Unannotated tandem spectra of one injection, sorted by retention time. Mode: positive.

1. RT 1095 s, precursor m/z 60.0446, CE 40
vs (>50%): [60.0446 60.0639]
s (15-50%): [60.0577]

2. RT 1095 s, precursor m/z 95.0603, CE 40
vs (>50%): [54.0341]
s (15-50%): [95.0602]
m (4-15%): [77.2023 89.8430]

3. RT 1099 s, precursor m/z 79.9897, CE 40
vs (>50%): [57.3398 65.8306 74.0855]

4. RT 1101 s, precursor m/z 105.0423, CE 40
vs (>50%): [50.9869 51.1450 56.3867 64.0159 82.8618 96.3483 98.5291]

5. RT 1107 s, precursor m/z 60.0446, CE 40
vs (>50%): [50.6678 52.2762 54.0473]

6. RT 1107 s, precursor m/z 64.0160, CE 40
vs (>50%): [52.4473 54.0791]

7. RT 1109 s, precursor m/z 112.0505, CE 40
vs (>50%): [112.0505]
m (4-15%): [95.0599]

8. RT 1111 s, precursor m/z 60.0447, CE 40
vs (>50%): [60.0446 60.0640]
s (15-50%): [60.0577]

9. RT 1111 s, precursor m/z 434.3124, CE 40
vs (>50%): [59.0606]

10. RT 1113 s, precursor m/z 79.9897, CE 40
vs (>50%): [51.0025 54.2147 64.5294 65.6498 68.6318]

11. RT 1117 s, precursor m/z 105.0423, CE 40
vs (>50%): [54.2589 64.0158 75.3959]

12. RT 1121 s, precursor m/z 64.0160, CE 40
vs (>50%): [53.8036 58.6704 59.4457 60.9397 60.9814]

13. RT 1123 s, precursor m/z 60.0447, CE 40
vs (>50%): [57.5994]

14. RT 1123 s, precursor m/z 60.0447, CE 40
vs (>50%): [60.0446 60.0640]
s (15-50%): [60.0577]

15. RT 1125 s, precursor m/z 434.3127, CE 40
vs (>50%): [59.0607]

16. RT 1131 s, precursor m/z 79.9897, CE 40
vs (>50%): [52.6134 65.5751 69.0034 76.8593]

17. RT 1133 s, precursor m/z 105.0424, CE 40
vs (>50%): [64.0159 87.3145]
s (15-50%): [88.0993 99.2338]

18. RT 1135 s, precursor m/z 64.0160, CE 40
vs (>50%): [59.2035]

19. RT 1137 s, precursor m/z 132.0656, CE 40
vs (>50%): [86.0963]
m (4-15%): [69.0700]

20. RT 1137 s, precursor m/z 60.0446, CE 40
vs (>50%): [60.0446 60.0640]
s (15-50%): [60.0577]

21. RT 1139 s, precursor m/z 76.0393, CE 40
vs (>50%): [58.0654]
s (15-50%): [52.2444 55.1247 55.5355]

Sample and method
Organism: Homo sapiens
MS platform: Thermo Q Exactive Plus Orbitrap
This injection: material: peripheral blood myeloid cells; clinical group: glioblastoma; chromatography: HILIC; Water''s Xbridge amide (100 x 3mm, 3.5 um); treatment: PBMC
Title: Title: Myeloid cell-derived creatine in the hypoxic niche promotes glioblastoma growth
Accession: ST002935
